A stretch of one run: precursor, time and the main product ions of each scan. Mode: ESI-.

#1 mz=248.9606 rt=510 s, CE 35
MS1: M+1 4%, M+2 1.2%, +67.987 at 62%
92.920=4%
112.985=100%
121.981=2%
124.019=3%
136.909=6%
198.875=3%
225.874=3%

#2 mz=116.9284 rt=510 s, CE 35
59.013=5%
73.029=14%
82.037=4%
96.107=4%
99.925=100%
116.928=73%

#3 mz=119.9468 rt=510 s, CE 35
61.988=100%
62.895=5%
88.009=5%
117.863=4%

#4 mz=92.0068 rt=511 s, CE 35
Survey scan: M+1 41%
53.938=87%
53.972=89%
55.993=100%
82.071=89%

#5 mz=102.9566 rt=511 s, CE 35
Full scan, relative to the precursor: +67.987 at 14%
50.757=92%
52.313=100%
53.332=91%
74.104=87%
79.896=92%
95.283=91%
97.422=84%

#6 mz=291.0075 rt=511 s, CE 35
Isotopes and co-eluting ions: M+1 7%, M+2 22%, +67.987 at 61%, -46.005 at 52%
61.988=9%
62.015=7%
65.924=7%
72.086=8%
79.920=7%
85.936=7%
92.995=14%
116.995=31%
166.992=62%
182.987=9%
186.998=100%
203.045=7%
207.005=47%

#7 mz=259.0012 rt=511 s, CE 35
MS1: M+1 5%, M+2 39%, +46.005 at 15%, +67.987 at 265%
58.959=24%
61.988=53%
102.948=92%
121.086=12%
146.938=55%
154.992=100%
174.998=40%
191.946=25%

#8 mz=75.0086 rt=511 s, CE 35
55.078=29%
55.495=29%
59.328=26%
75.008=100%

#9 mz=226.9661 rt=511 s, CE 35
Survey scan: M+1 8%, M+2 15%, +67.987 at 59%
55.951=10%
86.993=16%
92.995=65%
102.988=52%
116.995=12%
127.899=10%
130.983=100%
142.992=49%
158.978=32%
162.998=36%
166.992=12%
186.999=41%

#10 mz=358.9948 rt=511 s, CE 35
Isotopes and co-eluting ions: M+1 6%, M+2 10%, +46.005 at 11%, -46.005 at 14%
92.995=18%
130.992=8%
150.005=6%
168.032=6%
212.056=6%
254.986=100%
274.992=22%
331.768=5%

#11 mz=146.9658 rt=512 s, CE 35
61.988=100%

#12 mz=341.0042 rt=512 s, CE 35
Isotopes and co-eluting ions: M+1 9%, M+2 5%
61.988=17%
119.946=8%
146.965=7%
151.003=4%
201.248=3%
216.989=100%
232.984=4%
236.995=78%
257.002=16%
280.985=5%
295.995=4%

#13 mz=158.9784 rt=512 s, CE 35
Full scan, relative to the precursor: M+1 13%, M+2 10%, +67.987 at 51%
57.963=8%
61.932=8%
68.995=15%
86.993=8%
102.988=100%
130.983=59%
134.831=8%

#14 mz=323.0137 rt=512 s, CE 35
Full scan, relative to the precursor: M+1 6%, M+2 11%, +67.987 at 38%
61.988=83%
69.056=12%
102.956=20%
119.947=79%
129.976=10%
178.992=99%
192.989=39%
198.999=100%
214.994=13%
219.005=89%
222.982=12%
239.011=23%
262.994=12%
301.680=12%

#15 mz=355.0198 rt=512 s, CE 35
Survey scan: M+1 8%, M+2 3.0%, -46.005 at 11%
51.078=8%
61.988=13%
69.924=8%
190.992=76%
200.071=11%
204.989=63%
210.999=100%
231.005=100%
248.978=11%
251.011=36%
270.981=19%
271.018=10%

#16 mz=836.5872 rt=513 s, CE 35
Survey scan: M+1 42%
61.988=36%
125.901=12%
130.087=13%
177.198=15%
178.857=14%
225.161=18%
258.230=13%
437.937=14%
453.739=15%
529.401=15%
705.337=15%
790.581=100%

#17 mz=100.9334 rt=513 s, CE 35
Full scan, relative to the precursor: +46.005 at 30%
54.044=74%
57.034=100%
57.053=73%
64.036=82%
73.051=76%
78.095=68%
83.890=88%
86.090=97%
92.907=81%
93.880=73%

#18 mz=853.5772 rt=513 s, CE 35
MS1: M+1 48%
61.988=100%
107.102=10%
146.966=23%
492.866=11%
835.250=12%
839.678=12%

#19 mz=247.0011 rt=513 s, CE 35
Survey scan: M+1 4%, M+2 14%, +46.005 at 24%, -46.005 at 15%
68.995=82%
92.995=100%
99.975=24%
112.981=27%
112.985=34%
176.997=49%

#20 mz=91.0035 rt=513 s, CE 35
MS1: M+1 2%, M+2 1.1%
58.466=100%
64.781=82%
69.982=95%
78.500=72%

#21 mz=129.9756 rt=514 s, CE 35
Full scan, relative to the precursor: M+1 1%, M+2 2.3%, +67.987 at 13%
61.988=100%

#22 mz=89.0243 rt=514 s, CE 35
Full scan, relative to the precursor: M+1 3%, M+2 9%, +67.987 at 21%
55.601=15%
57.233=19%
58.531=14%
75.750=15%
76.404=15%
89.024=100%

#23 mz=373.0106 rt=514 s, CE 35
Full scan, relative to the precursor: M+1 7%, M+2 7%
53.072=5%
58.909=4%
61.988=10%
174.956=10%
178.992=15%
184.954=4%
198.998=7%
228.989=100%
248.995=79%
269.002=44%
289.008=11%
315.762=5%

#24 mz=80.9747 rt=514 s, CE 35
59.405=100%
65.830=77%
69.392=74%

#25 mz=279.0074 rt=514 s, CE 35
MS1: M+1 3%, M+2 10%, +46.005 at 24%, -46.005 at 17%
68.995=83%
75.008=16%
90.036=13%
112.985=66%
120.937=15%
145.008=100%
159.086=13%
172.142=16%
209.004=35%

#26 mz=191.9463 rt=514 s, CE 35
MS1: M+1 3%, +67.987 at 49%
61.988=100%
88.986=9%
127.143=10%
188.856=8%

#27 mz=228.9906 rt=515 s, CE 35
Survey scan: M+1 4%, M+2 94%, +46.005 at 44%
57.896=18%
68.995=51%
85.907=16%
92.928=43%
92.995=100%
108.990=45%
112.985=55%
130.016=19%
132.980=29%
140.935=18%
140.994=17%
142.992=34%
169.881=22%
172.892=18%
180.989=21%
189.843=17%
208.984=28%

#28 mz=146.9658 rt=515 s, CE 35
61.988=100%

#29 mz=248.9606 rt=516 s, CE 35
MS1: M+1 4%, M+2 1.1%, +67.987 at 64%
61.988=4%
83.096=3%
87.941=3%
90.957=3%
92.919=5%
94.068=2%
98.028=2%
112.985=100%
136.909=4%

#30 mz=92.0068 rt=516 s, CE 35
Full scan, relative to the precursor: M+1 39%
54.358=99%
58.082=100%
66.004=85%

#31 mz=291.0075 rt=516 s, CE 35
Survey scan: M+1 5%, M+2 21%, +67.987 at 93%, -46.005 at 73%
61.988=12%
66.010=9%
102.040=7%
116.995=31%
137.918=7%
154.013=8%
166.992=50%
186.999=100%
207.005=37%
230.989=11%
270.981=9%

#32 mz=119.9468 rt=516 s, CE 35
61.988=100%
69.099=5%
86.115=5%
86.916=4%

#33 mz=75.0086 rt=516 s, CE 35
63.090=29%
65.694=27%
69.194=25%
71.427=24%
75.008=100%

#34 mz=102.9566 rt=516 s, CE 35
51.256=90%
53.950=100%
54.941=82%
63.125=93%
69.181=77%
71.788=87%
73.374=77%
79.246=81%
86.280=88%
86.706=84%

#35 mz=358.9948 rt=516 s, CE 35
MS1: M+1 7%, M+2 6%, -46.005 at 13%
53.031=4%
66.058=4%
92.995=14%
107.996=4%
110.066=4%
157.805=5%
164.830=5%
166.992=6%
204.989=7%
254.986=100%
272.716=5%
274.992=21%
293.218=4%

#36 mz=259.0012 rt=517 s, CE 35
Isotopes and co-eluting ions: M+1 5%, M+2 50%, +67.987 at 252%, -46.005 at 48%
50.937=9%
61.988=42%
64.004=9%
72.976=8%
102.948=59%
104.071=8%
120.122=9%
138.032=9%
146.938=28%
150.002=14%
150.009=11%
150.015=9%
154.992=69%
155.143=9%
163.951=9%
174.998=100%
191.946=12%

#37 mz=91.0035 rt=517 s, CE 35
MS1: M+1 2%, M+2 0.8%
52.168=79%
57.167=100%
58.355=95%
86.442=82%

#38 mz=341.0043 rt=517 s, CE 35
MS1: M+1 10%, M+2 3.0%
51.989=3%
53.914=3%
55.950=3%
58.059=2%
61.988=15%
119.946=4%
146.965=6%
166.992=6%
194.987=3%
216.989=100%
232.984=4%
236.995=82%
257.002=17%
260.979=3%
280.985=6%

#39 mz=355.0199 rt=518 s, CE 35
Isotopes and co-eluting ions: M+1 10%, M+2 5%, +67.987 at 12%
61.988=11%
75.950=7%
80.036=8%
82.968=7%
92.995=9%
98.096=7%
112.032=9%
140.995=11%
150.946=8%
152.812=7%
154.992=12%
169.853=8%
190.992=69%
204.989=80%
210.999=100%
224.995=19%
231.005=90%
251.012=36%
254.988=10%
270.981=22%
271.017=16%

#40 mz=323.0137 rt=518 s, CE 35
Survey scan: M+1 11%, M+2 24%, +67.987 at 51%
50.994=10%
53.905=11%
61.988=70%
92.995=28%
97.022=11%
102.956=16%
119.947=74%
129.975=12%
178.992=100%
186.062=11%
188.926=10%
192.989=55%
198.998=99%
214.993=19%
219.005=75%
222.983=12%
239.011=29%
258.980=12%
259.017=15%
282.980=12%
309.276=11%

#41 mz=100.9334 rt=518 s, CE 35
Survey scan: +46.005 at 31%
52.050=98%
55.477=100%
71.642=100%
74.418=100%
88.034=98%
89.848=88%

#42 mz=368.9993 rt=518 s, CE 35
61.066=12%
61.988=23%
136.932=32%
149.983=14%
149.990=20%
150.003=13%
153.985=12%
164.927=80%
174.956=28%
174.965=13%
178.992=56%
185.002=22%
192.988=17%
193.049=13%
194.987=16%
198.998=18%
205.008=56%
216.989=90%
225.015=39%
232.913=17%
236.996=16%
244.984=83%
264.991=100%
265.005=17%
284.997=34%

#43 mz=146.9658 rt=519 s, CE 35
61.988=100%

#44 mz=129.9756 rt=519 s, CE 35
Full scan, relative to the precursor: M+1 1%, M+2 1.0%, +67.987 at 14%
61.988=100%

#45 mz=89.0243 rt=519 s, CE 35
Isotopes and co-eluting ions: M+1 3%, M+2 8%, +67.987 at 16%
53.725=15%
69.128=16%
84.209=16%
89.024=100%

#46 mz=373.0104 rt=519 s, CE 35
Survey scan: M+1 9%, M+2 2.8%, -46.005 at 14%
61.988=7%
72.049=4%
106.883=4%
109.874=4%
129.944=4%
146.961=6%
165.129=4%
174.955=10%
178.993=8%
191.947=4%
198.999=4%
228.989=100%
238.280=4%
248.995=90%
249.999=4%
269.002=34%
289.008=12%
321.230=4%
358.212=4%

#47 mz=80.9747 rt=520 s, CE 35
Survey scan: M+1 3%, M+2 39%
51.050=93%
53.883=95%
54.312=88%
63.351=83%
71.061=97%
74.214=95%
76.638=100%
78.026=87%

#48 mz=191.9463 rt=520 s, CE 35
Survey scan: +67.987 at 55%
58.713=8%
60.088=8%
61.988=100%
66.827=10%
70.623=9%
92.566=8%
104.318=8%
109.165=10%
109.696=8%
119.521=8%
124.356=8%
126.777=9%
131.042=9%
165.533=9%
173.542=24%

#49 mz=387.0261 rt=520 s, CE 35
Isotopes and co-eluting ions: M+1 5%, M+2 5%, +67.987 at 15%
59.922=11%
61.988=38%
89.024=11%
92.995=12%
112.985=17%
136.894=17%
149.979=14%
149.986=15%
149.999=17%
150.012=14%
154.992=12%
196.928=11%
198.127=12%
202.992=42%
216.989=62%
218.987=14%
222.999=100%
236.995=22%
243.004=74%
250.953=11%
254.986=25%
263.011=35%
280.984=14%
282.981=43%
302.987=16%

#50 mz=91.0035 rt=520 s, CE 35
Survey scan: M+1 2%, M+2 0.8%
53.684=88%
59.757=79%
62.763=91%
67.789=84%
81.696=100%
88.078=91%

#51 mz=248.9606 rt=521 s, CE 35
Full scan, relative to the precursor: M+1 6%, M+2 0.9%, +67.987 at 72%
53.069=3%
71.951=2%
73.880=2%
83.876=3%
92.920=4%
109.114=3%
112.985=100%
118.992=5%
133.036=2%
136.910=4%

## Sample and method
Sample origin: Vibrio cholerae
Mass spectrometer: Thermo Fusion Orbitrap
Material: bacterial cells
Method: rp neg
Strain: N16961 background
Sample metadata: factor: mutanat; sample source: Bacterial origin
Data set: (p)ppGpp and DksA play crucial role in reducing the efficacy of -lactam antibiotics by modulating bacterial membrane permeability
